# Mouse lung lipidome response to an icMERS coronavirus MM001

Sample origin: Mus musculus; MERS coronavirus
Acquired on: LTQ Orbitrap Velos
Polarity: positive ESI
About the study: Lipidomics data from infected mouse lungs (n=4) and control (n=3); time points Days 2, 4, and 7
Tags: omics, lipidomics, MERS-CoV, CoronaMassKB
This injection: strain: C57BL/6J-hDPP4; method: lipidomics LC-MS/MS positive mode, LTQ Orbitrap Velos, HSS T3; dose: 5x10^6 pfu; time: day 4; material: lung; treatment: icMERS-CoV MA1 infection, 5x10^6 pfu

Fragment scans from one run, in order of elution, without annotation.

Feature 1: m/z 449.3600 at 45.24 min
141.185 (97.5)
142.187 (63.5)
143.132 (16.1)
149.014 (9.4)
150.009 (5.1)
151.130 (5.3)
167.170 (4.7)
193.146 (4.2)
289.256 (35.1)
290.306 (100.0)
291.290 (78.2)
307.312 (8.3)
308.286 (30.4)
309.256 (45.2)
389.390 (5.2)
431.528 (58.1)

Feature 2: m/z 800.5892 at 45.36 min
184.030 (100.0)
601.674 (4.3)
617.626 (6.1)
741.704 (6.7)
782.668 (38.4)
783.570 (4.3)

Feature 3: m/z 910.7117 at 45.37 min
431.238 (4.9)
629.814 (17.0)
650.458 (10.9)
651.689 (7.7)
670.369 (8.5)
725.714 (100.0)
726.610 (5.3)
738.604 (5.2)
769.687 (4.3)
779.832 (5.8)
852.832 (9.8)
857.712 (5.1)
879.048 (4.4)
892.816 (36.8)
893.911 (14.7)
910.714 (29.6)

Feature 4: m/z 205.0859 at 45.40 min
115.842 (100.0)
144.065 (94.9)

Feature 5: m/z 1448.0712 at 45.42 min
326.752 (18.2)
541.544 (15.9)
679.765 (12.7)
700.693 (38.0)
701.609 (81.1)
723.647 (39.5)
724.774 (27.4)
748.271 (25.5)
770.858 (8.9)
820.631 (12.5)
868.871 (17.6)
930.479 (25.6)
1097.221 (8.4)
1154.175 (11.1)
1253.172 (15.4)
1430.145 (100.0)
1431.008 (17.0)
1439.449 (14.6)

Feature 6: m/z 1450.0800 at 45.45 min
701.643 (26.3)
716.892 (22.1)
728.882 (21.8)
748.817 (35.8)
749.957 (20.3)
931.960 (24.2)
932.938 (42.7)
1012.811 (16.0)
1148.923 (15.4)
1248.177 (27.2)
1266.317 (17.8)
1310.078 (22.4)
1317.816 (21.4)
1362.108 (18.5)
1391.345 (53.7)
1402.227 (18.5)
1431.393 (29.0)
1432.417 (100.0)

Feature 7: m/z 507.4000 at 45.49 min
451.520 (9.8)
462.493 (5.1)
471.484 (6.2)
489.688 (100.0)
490.521 (12.3)

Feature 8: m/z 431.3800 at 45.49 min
98.984 (8.2)
149.096 (3.4)
163.112 (4.5)
164.115 (6.9)
165.091 (34.8)
166.094 (37.0)
167.070 (10.3)
167.097 (11.4)
177.091 (3.6)
178.094 (3.8)
191.107 (3.1)
192.110 (3.5)
205.122 (3.2)
206.125 (6.3)
220.141 (4.5)
403.348 (6.8)
413.372 (2.9)
431.380 (100.0)

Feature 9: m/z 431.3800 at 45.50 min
163.102 (16.2)
164.108 (21.7)
165.083 (100.0)
166.065 (96.8)
167.062 (65.1)
192.083 (7.7)
193.127 (7.5)
205.128 (16.9)
206.115 (19.0)
207.125 (16.0)
220.142 (12.5)
221.139 (7.9)
314.366 (73.8)
319.139 (11.9)
320.919 (17.0)
375.426 (8.2)
403.424 (56.0)
413.400 (91.5)

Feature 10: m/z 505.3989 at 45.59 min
154.181 (17.2)
167.188 (42.7)
175.113 (19.7)
183.087 (37.9)
207.773 (17.0)
255.261 (37.8)
288.946 (22.2)
314.354 (79.5)
342.258 (41.8)
379.435 (100.0)
383.934 (77.5)
389.347 (49.2)
445.445 (37.9)
446.262 (23.9)
459.564 (18.8)
464.467 (36.1)
470.786 (78.1)
488.786 (37.3)

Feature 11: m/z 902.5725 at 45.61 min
589.567 (16.4)
599.517 (11.5)
603.634 (20.3)
623.778 (19.9)
650.632 (54.6)
662.645 (25.4)
696.606 (31.1)
717.670 (27.1)
732.890 (11.6)
790.760 (15.0)
804.911 (12.8)
815.702 (11.5)
842.846 (25.0)
844.720 (100.0)
866.855 (13.1)
870.764 (21.5)
884.878 (91.2)
885.769 (29.9)

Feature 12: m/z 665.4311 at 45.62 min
146.982 (20.2)
149.059 (9.2)
184.072 (5.0)
439.202 (5.4)
479.234 (21.0)
495.268 (7.4)
497.242 (38.1)
501.481 (5.6)
535.296 (56.9)
540.470 (6.3)
541.478 (89.9)
553.304 (19.8)
591.358 (75.3)
647.421 (100.0)
